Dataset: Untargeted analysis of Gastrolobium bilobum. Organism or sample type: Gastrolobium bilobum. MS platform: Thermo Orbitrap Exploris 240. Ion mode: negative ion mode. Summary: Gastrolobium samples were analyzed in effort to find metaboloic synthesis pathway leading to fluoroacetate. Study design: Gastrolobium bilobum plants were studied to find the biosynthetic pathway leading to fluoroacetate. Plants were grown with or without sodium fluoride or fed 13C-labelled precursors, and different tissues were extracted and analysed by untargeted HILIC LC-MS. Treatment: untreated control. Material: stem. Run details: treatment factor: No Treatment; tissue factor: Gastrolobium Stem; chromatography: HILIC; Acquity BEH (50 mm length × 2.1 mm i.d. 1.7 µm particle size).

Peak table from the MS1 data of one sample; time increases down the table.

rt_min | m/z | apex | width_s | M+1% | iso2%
2.17 | 347.0597 | 1.7e5 | 3 | - | -
2.17 | 217.9918 | 9.0e4 | 2 | - | -
2.17 | 382.0732 | 8.2e4 | 1 | - | -
2.17 | 322.0632 | 7.1e4 | 1 | - | -
2.17 | 408.8812 | 5.1e4 | 1 | - | -
2.17 | 338.1095 | 3.1e5 | 1 | - | -
2.17 | 325.0777 | 3.0e5 | 1 | - | -
2.17 | 214.0332 | 2.8e5 | 1 | - | -
2.17 | 355.0458 | 2.7e5 | 1 | - | -
2.17 | 315.0810 | 2.4e5 | 1 | - | -
2.17 | 236.0151 | 2.4e5 | 1 | - | -
2.17 | 360.0912 | 2.3e5 | 1 | - | -
2.17 | 337.0635 | 1.8e5 | 1 | - | -
2.17 | 286.9740 | 1.4e5 | 1 | - | -
2.17 | 267.9530 | 8.3e4 | 1 | - | -
2.17 | 96.0203 | 5.2e4 | 1 | - | -
2.17 | 302.0493 | 4.7e4 | 1 | - | -
2.17 | 128.0354 | 1.3e5 | 1 | - | -
2.17 | 245.9709 | 1.1e5 | 1 | - | -
2.17 | 359.0451 | 8.4e4 | 1 | - | -
2.17 | 189.9404 | 7.7e4 | 4 | - | -
2.17 | 236.8304 | 6.3e4 | 2 | - | -
2.17 | 248.9217 | 5.5e4 | 1 | - | -
2.18 | 304.0027 | 1.0e5 | 1 | - | -
2.18 | 311.1096 | 7.0e4 | 1 | - | -
2.18 | 362.8754 | 6.9e4 | 1 | - | -
2.18 | 313.9582 | 5.8e4 | 1 | - | -
2.18 | 215.0327 | 4.6e5 | 1 | - | -
2.18 | 242.0518 | 2.6e5 | 1 | - | -
2.18 | 191.0447 | 1.8e5 | 3 | - | -
2.18 | 290.9811 | 1.0e5 | 5 | - | -
2.18 | 300.9195 | 5.8e4 | 3 | - | -
2.18 | 293.0490 | 3.5e5 | 1 | - | -
2.18 | 217.0299 | 1.4e5 | 1 | - | -
2.18 | 202.0725 | 5.6e4 | 2 | - | -
2.18 | 343.0457 | 6.7e4 | 1 | - | -
2.19 | 120.0316 | 2.1e5 | 3 | - | -
2.19 | 258.9159 | 1.3e5 | 4 | - | -
2.19 | 68.9958 | 1.0e5 | 1 | - | -
2.19 | 377.0570 | 5.4e4 | 1 | - | -
2.19 | 289.0403 | 5.9e4 | 1 | - | -
2.19 | 157.8718 | 5.1e4 | 4 | - | -
2.19 | 194.9886 | 4.7e4 | 5 | - | -
2.19 | 395.0184 | 7.1e4 | 5 | - | -
2.19 | 182.9993 | 1.0e5 | 2 | - | -
2.19 | 269.0879 | 6.7e4 | 1 | - | -
2.19 | 163.0249 | 5.1e4 | 2 | - | -
2.19 | 79.0176 | 5.0e4 | 3 | - | -
2.20 | 461.1511 | 2.1e5 | 1 | 22 | -
2.20 | 235.9262 | 6.1e4 | 7 | - | -
2.20 | 327.0311 | 3.8e5 | 4 | - | -
2.20 | 326.9033 | 1.2e5 | 4 | - | -
2.20 | 404.1047 | 7.8e4 | 2 | - | -
2.20 | 455.1023 | 7.4e4 | 1 | - | -
2.20 | 332.0834 | 7.0e4 | 1 | - | -
2.20 | 146.0346 | 6.1e4 | 4 | - | -
2.20 | 365.0215 | 4.7e4 | 3 | - | -
2.20 | 305.0650 | 4.6e4 | 1 | - | -
2.20 | 290.9524 | 1.6e5 | 6 | - | -
2.20 | 68.9958 | 1.3e5 | 1 | - | -
2.20 | 237.0616 | 9.9e4 | 6 | - | -
2.20 | 238.9939 | 8.6e4 | 1 | - | -
2.20 | 171.0064 | 3.0e5 | 1 | - | -
2.20 | 277.0373 | 1.9e5 | 3 | - | -
2.21 | 210.8841 | 6.1e4 | 5 | - | -
2.21 | 212.8818 | 4.7e4 | 3 | - | -
2.21 | 547.1880 | 9.0e4 | 1 | - | -
2.21 | 469.1177 | 7.6e4 | 1 | - | -
2.21 | 305.0127 | 5.4e4 | 2 | - | -
2.21 | 401.1300 | 1.2e5 | 1 | - | -
2.21 | 316.9480 | 1.0e5 | 4 | - | -
2.21 | 180.9730 | 1.0e5 | 2 | - | -
2.21 | 138.8601 | 6.9e4 | 6 | - | -
2.21 | 358.9687 | 6.7e4 | 4 | - | -
2.21 | 222.9836 | 6.6e4 | 4 | - | -
2.21 | 418.1206 | 6.5e4 | 1 | - | -
2.22 | 394.8908 | 1.0e5 | 4 | - | -
2.22 | 227.0529 | 5.2e4 | 1 | - | -
2.22 | 232.7638 | 6.3e4 | 1 | - | -
2.23 | 262.0569 | 3.5e5 | 1 | 11 | -
2.23 | 166.9937 | 1.0e5 | 8 | - | -
2.23 | 249.0148 | 7.8e4 | 5 | - | -
2.23 | 426.9558 | 5.6e4 | 4 | - | -
2.23 | 328.9040 | 5.2e4 | 1 | - | -
2.23 | 330.0444 | 8.3e4 | 2 | - | -
2.23 | 128.9596 | 6.5e4 | 5 | - | -
2.23 | 180.8997 | 4.9e4 | 3 | - | -
2.23 | 146.9660 | 3.5e5 | 3 | - | -
2.23 | 197.9632 | 1.9e5 | 4 | - | -
2.23 | 68.9959 | 1.4e5 | 1 | - | -
2.23 | 535.1879 | 1.3e5 | 1 | - | -
2.23 | 182.9983 | 8.9e4 | 1 | - | -
2.23 | 98.9068 | 8.3e4 | 3 | - | -
2.23 | 457.1177 | 6.8e4 | 2 | - | -
2.23 | 188.9331 | 4.7e4 | 2 | - | -
2.23 | 248.9604 | 1.6e5 | 4 | - | -
2.23 | 389.1304 | 1.2e5 | 1 | - | -
2.23 | 406.1206 | 1.1e5 | 1 | - | -
2.23 | 210.9835 | 9.7e4 | 4 | - | -
2.23 | 379.1014 | 7.4e4 | 1 | - | -
